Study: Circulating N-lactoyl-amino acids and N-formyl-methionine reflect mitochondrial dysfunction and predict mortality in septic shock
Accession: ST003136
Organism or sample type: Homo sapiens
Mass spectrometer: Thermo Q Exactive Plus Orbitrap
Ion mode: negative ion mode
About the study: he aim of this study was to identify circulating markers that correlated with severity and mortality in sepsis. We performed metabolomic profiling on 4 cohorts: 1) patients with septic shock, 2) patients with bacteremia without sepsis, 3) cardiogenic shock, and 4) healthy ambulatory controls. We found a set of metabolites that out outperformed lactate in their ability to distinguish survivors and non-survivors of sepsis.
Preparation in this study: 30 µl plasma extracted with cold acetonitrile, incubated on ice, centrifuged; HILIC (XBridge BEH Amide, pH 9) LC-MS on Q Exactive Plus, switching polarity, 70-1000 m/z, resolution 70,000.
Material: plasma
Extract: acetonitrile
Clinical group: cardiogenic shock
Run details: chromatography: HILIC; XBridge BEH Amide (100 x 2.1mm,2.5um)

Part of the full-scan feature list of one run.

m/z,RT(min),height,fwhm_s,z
302.147,7.35,3.4e4,6,-
162.893,7.35,2.7e4,54,-
328.985,7.40,1.1e5,66,-
116.960,7.40,3.3e4,70,-
274.141,7.44,7.0e4,10,-
204.913,7.44,4.0e4,65,-
167.021,7.46,1.2e5,87,-
273.891,7.46,4.1e4,51,-
182.989,7.50,5.1e4,77,-
665.215,7.52,2.7e4,6,-
410.987,7.55,4.1e4,66,-
255.881,7.55,2.6e4,45,-
201.136,7.57,2.1e5,13,1
141.023,7.57,3.3e4,23,-
183.016,7.59,5.0e4,99,-
220.945,7.63,1.0e5,65,-
216.919,7.63,2.8e4,62,-
180.952,7.65,3.8e4,62,-
246.981,7.70,2.7e5,68,-
190.931,7.70,3.5e4,18,-
141.012,7.70,2.7e4,32,-
302.948,7.72,5.0e4,58,-
320.914,7.72,4.4e4,37,-
310.979,7.72,3.4e4,66,-
136.962,7.72,2.9e4,37,-
240.947,7.72,2.8e4,48,-
364.961,7.74,1.2e5,51,-
158.970,7.74,2.9e4,65,-
238.911,7.74,2.7e4,31,-
282.958,7.76,2.4e5,54,-
118.952,7.76,6.2e4,54,-
114.980,7.76,5.7e4,296,-
462.938,7.76,2.7e4,44,-
196.983,7.78,5.1e4,60,-
446.964,7.78,4.0e4,46,-
342.896,7.78,3.2e4,42,-
358.870,7.78,2.7e4,35,-
263.013,7.80,1.2e5,68,-
278.987,7.83,2.8e4,65,-
141.023,7.83,2.7e4,10,-
345.015,7.85,5.8e4,64,-
298.932,7.87,1.6e5,44,-
380.935,7.87,8.0e4,48,-
276.950,7.87,4.3e4,44,-
262.955,7.89,9.8e4,60,-
305.023,7.89,7.3e4,70,-
200.955,7.89,6.5e4,47,-
344.959,7.89,4.7e4,58,-
256.950,7.89,3.8e4,23,-
278.932,7.89,3.6e4,29,-
304.939,7.89,3.0e4,50,-
384.951,7.89,2.8e4,57,-
360.935,7.91,3.1e4,28,-
342.979,7.91,3.0e4,51,-
402.917,7.91,3.0e4,45,-
181.010,7.93,5.4e5,78,1
260.976,7.93,2.7e5,54,1
200.986,7.93,1.1e5,54,-
336.888,7.93,3.8e4,31,-
234.914,7.93,2.8e4,31,-
187.120,7.98,2.9e5,11,1
269.123,7.98,6.3e4,8,-
139.026,7.98,3.9e4,86,-
100.946,8.00,3.0e4,97,-
213.086,8.04,7.9e4,10,-
397.048,8.04,5.7e4,9,-
419.114,8.04,5.4e4,12,-
353.085,8.04,3.3e4,15,-
171.075,8.04,3.2e4,32,-
317.083,8.04,3.1e4,13,-
479.052,8.04,2.7e4,6,-
96.978,8.04,2.6e4,141,-
184.994,8.04,2.6e4,33,-
369.198,8.06,3.8e5,10,1
195.086,8.06,3.3e5,13,-
271.081,8.06,2.8e5,13,1
277.089,8.06,2.0e5,13,1
305.048,8.06,1.9e5,15,-
337.111,8.06,1.7e5,13,1
375.067,8.06,1.5e5,12,-
174.102,8.06,1.1e5,12,-
451.201,8.06,9.4e4,10,-
156.078,8.06,8.9e4,13,-
327.176,8.06,7.9e4,7,-
489.157,8.06,6.5e4,10,-
413.023,8.06,6.4e4,17,-
359.093,8.06,6.2e4,10,-
309.037,8.06,4.5e4,16,-
231.063,8.06,4.3e4,15,-
251.041,8.06,3.7e4,36,-
457.070,8.06,3.4e4,9,-
211.060,8.06,3.4e4,16,-
487.177,8.06,3.2e4,17,-
391.180,8.06,3.2e4,7,-
235.079,8.06,3.0e4,17,-
216.135,8.06,2.8e4,9,-
533.204,8.06,2.8e4,6,-
234.976,8.06,2.8e4,42,-
258.082,8.06,2.7e4,11,-
347.070,8.06,2.7e4,11,-
